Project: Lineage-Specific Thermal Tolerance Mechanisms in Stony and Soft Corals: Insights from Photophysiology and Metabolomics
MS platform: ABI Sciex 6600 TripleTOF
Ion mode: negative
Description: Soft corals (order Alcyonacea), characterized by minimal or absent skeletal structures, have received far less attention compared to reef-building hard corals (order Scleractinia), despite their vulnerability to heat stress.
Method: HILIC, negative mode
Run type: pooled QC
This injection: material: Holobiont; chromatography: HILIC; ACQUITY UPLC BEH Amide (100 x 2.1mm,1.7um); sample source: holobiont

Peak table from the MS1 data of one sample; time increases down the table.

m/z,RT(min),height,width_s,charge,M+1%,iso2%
858.588,2.44,2.4e4,5,-,-,-
1043.591,2.44,2.2e4,7,1,63,-
1069.608,2.44,8.6e3,6,-,-,-
848.567,2.44,8.3e3,4,-,-,-
1072.580,2.44,4.0e3,3,1,88,-
736.516,2.44,3.8e3,3,-,-,-
847.583,2.44,3.0e3,7,-,-,-
289.029,2.44,2.7e3,5,-,-,-
740.260,2.44,2.7e3,5,-,-,-
977.545,2.44,2.7e3,4,-,-,-
180.033,2.45,3.6e4,8,1,7,-
627.206,2.45,1.5e4,3,1,41,-
226.032,2.45,1.3e4,9,-,-,-
984.574,2.45,1.2e4,7,1,56,23
774.525,2.45,1.2e4,8,1,36,-
964.681,2.45,1.2e4,3,1,50,-
1009.583,2.45,1.0e4,6,1,54,-
170.031,2.45,9.5e3,8,-,-,-
1029.573,2.45,6.9e3,7,-,-,-
577.240,2.45,6.7e3,9,1,36,-
554.343,2.45,6.0e3,8,-,-,-
211.061,2.45,5.3e3,18,-,-,-
629.214,2.45,4.6e3,5,-,-,-
240.027,2.45,4.6e3,5,-,-,-
1039.547,2.45,4.6e3,5,-,-,-
978.661,2.45,4.2e3,3,-,-,-
569.398,2.45,3.7e3,7,-,-,-
559.469,2.45,3.5e3,3,-,-,-
352.220,2.45,3.4e3,25,-,-,-
149.044,2.45,2.6e3,10,-,-,-
1032.557,2.45,2.5e3,5,-,-,-
877.631,2.45,2.1e3,3,-,-,-
509.285,2.46,1.3e4,7,1,24,-
699.357,2.46,1.2e4,10,1,30,-
579.250,2.46,5.5e3,6,-,-,-
448.289,2.46,5.1e3,3,-,-,-
220.023,2.46,4.3e3,5,-,-,-
507.438,2.46,3.8e3,5,-,-,-
1150.574,2.46,3.8e3,5,1,85,103
681.341,2.46,3.0e3,7,-,-,-
206.022,2.46,3.0e3,8,-,-,-
936.650,2.47,3.5e4,5,1,52,19
1176.588,2.47,1.4e4,4,1,52,59
218.024,2.47,1.2e4,5,-,-,-
1070.607,2.47,5.9e3,5,1,55,-
405.097,2.47,4.5e3,8,-,-,-
232.023,2.47,3.4e3,3,-,-,-
716.449,2.47,3.3e3,3,-,-,-
747.498,2.47,2.5e3,5,-,-,-
389.204,2.47,2.4e3,5,-,-,-
1175.583,2.47,2.2e3,3,-,-,-
1045.569,2.48,4.3e4,4,1,73,56
912.608,2.48,2.8e4,3,1,56,46
224.032,2.48,1.7e4,19,1,11,-
937.651,2.48,1.6e4,6,1,43,-
802.548,2.48,9.6e3,7,1,46,-
230.025,2.48,8.1e3,5,-,-,-
950.632,2.48,6.1e3,5,1,57,-
330.082,2.48,5.7e3,5,-,-,-
499.274,2.48,5.6e3,5,-,-,-
698.553,2.48,5.6e3,5,-,-,-
1188.586,2.48,5.4e3,4,1,58,65
609.313,2.48,5.0e3,3,-,-,-
170.044,2.48,4.6e3,4,-,-,-
312.071,2.48,4.4e3,8,-,-,-
391.209,2.48,3.2e3,7,-,-,-
531.149,2.48,3.2e3,5,-,-,-
323.094,2.48,3.2e3,10,-,-,-
287.070,2.48,2.7e3,12,-,-,-
371.108,2.48,2.5e3,6,-,-,-
675.145,2.48,2.5e3,5,-,-,-
378.995,2.48,2.4e3,3,-,-,-
369.223,2.48,2.3e3,8,-,-,-
395.168,2.48,2.2e3,9,-,-,-
804.540,2.49,2.4e4,3,-,-,-
983.569,2.49,2.3e4,7,-,-,-
495.439,2.49,9.3e3,5,1,31,-
268.092,2.49,9.3e3,5,-,-,-
926.583,2.49,9.1e3,3,-,-,-
961.581,2.49,9.1e3,9,1,43,-
835.584,2.49,9.0e3,5,1,30,-
806.557,2.49,6.2e3,5,-,-,-
558.325,2.49,5.3e3,7,-,-,-
381.190,2.49,5.3e3,18,-,-,-
655.191,2.49,4.8e3,5,-,-,-
383.205,2.49,4.7e3,12,-,-,-
537.486,2.49,4.1e3,5,-,-,-
908.622,2.49,3.8e3,3,-,-,-
820.559,2.49,3.5e3,5,-,-,-
224.102,2.49,3.4e3,5,-,-,-
373.102,2.49,3.4e3,12,-,-,-
674.507,2.49,3.0e3,3,-,-,-
920.645,2.49,2.9e3,8,-,-,-
848.599,2.49,2.8e3,5,-,-,-
392.109,2.49,2.7e3,8,-,-,-
616.219,2.49,2.6e3,4,-,-,-
476.187,2.49,2.5e3,11,-,-,-
175.007,2.49,2.3e3,22,-,-,-
337.121,2.49,2.3e3,7,-,-,-
369.227,2.49,2.3e3,22,-,-,-
257.113,2.49,2.2e3,3,-,-,-
687.358,2.50,3.0e4,5,1,32,39
284.124,2.50,6.4e3,5,-,-,-
593.234,2.50,5.6e3,10,-,-,-
1030.578,2.50,4.0e3,8,1,52,-
555.131,2.50,2.5e3,6,-,-,-
481.256,2.51,2.4e4,4,1,25,-
798.539,2.51,1.2e4,3,1,55,-
780.530,2.51,8.1e3,3,-,-,-
884.579,2.51,4.8e3,5,1,51,-
467.407,2.51,4.7e3,5,-,-,-
896.612,2.51,4.6e3,3,-,-,-
575.228,2.51,3.6e3,5,-,-,-
670.522,2.51,3.4e3,5,-,-,-
368.214,2.51,2.1e3,11,-,-,-
559.301,2.53,1.3e4,5,-,-,-
1003.559,2.53,8.2e3,9,-,-,-
325.201,2.53,7.9e3,19,-,-,-
297.029,2.53,7.6e3,10,-,-,-
427.185,2.53,5.9e3,3,-,-,-
1049.477,2.53,5.5e3,5,-,-,-
509.455,2.53,5.4e3,6,-,-,-
1089.452,2.53,5.0e3,5,-,-,-
230.140,2.53,5.0e3,4,-,-,-
560.314,2.53,4.9e3,7,-,-,-
1083.551,2.53,4.9e3,6,-,-,-
988.351,2.53,4.1e3,5,-,-,-
724.508,2.53,4.0e3,5,-,-,-
1091.450,2.53,4.0e3,3,-,-,-
1105.433,2.53,3.8e3,6,-,-,-
788.543,2.53,3.7e3,4,-,-,-
712.569,2.53,3.5e3,6,-,-,-
1103.429,2.53,3.3e3,6,-,-,-
494.178,2.53,2.4e3,6,-,-,-
1144.496,2.53,2.4e3,3,-,-,-
726.501,2.53,2.2e3,4,-,-,-
1051.488,2.54,1.9e4,6,1,55,77
990.359,2.54,1.4e4,5,1,30,29
1004.559,2.54,8.9e3,9,-,-,-
1067.457,2.54,4.3e3,5,-,-,-
343.037,2.54,2.9e3,3,-,-,-
1069.464,2.54,2.8e3,5,-,-,-
442.092,2.54,2.2e3,6,-,-,-
553.122,2.55,1.7e4,7,1,33,-
361.176,2.55,7.6e3,3,-,-,-
670.195,2.55,6.0e3,7,-,-,-
1028.493,2.55,5.4e3,4,-,-,-
664.455,2.55,5.3e3,6,-,-,-
517.131,2.55,4.4e3,10,-,-,-
935.568,2.56,1.9e4,10,1,33,21
758.496,2.56,1.4e4,3,1,35,-
389.107,2.56,7.3e3,3,-,-,-
641.176,2.56,7.1e3,7,-,-,-
307.101,2.56,4.8e3,4,-,-,-
819.562,2.56,4.4e3,6,-,-,-
432.152,2.56,4.2e3,4,-,-,-
425.084,2.56,3.5e3,3,-,-,-
481.425,2.56,2.5e3,3,-,-,-
484.130,2.56,2.4e3,4,-,-,-
428.074,2.56,2.1e3,4,-,-,-
989.546,2.57,3.1e4,9,1,65,-
929.525,2.57,3.1e4,4,1,47,-
605.355,2.57,2.2e4,4,1,23,-
964.430,2.57,1.8e4,3,-,-,-
1027.475,2.57,1.7e4,3,1,57,34
587.345,2.57,1.1e4,3,1,31,-
734.205,2.57,8.4e3,3,1,58,-
776.232,2.57,8.0e3,3,-,-,-
386.193,2.57,7.4e3,3,-,-,-
1057.538,2.57,5.1e3,7,1,64,-
1129.484,2.57,4.9e3,4,-,-,-
578.344,2.57,4.8e3,3,-,-,-
953.503,2.57,4.7e3,4,-,-,-
397.258,2.57,4.5e3,15,-,-,-
1077.413,2.57,4.2e3,3,-,-,-
507.271,2.57,3.8e3,4,-,-,-
1085.438,2.57,3.6e3,4,-,-,-
609.237,2.57,2.8e3,6,-,-,-
1083.435,2.57,2.7e3,3,-,-,-
770.186,2.58,4.3e4,4,1,56,64
521.286,2.58,3.5e4,3,1,35,-
1025.482,2.58,2.3e4,3,-,-,-
909.556,2.58,2.1e4,4,1,47,-
677.123,2.58,1.8e4,3,1,55,92
907.544,2.58,1.5e4,3,1,33,-
211.108,2.58,9.0e3,4,-,-,-
673.340,2.58,6.2e3,12,-,-,-
506.128,2.58,5.9e3,4,-,-,-
966.427,2.58,5.7e3,3,-,-,-
1079.417,2.58,5.7e3,3,-,-,-
1041.445,2.58,5.3e3,3,-,-,-
1043.448,2.58,3.9e3,4,-,-,-
311.045,2.59,4.0e4,4,1,13,-
613.238,2.59,2.2e4,4,1,29,49
516.128,2.59,1.9e4,8,-,-,-
321.108,2.59,1.5e4,3,-,-,-
636.423,2.59,8.8e3,3,-,-,-
509.285,2.59,8.5e3,2,-,-,-
133.628,2.59,7.6e3,7,-,-,-
905.526,2.59,6.4e3,4,1,43,-
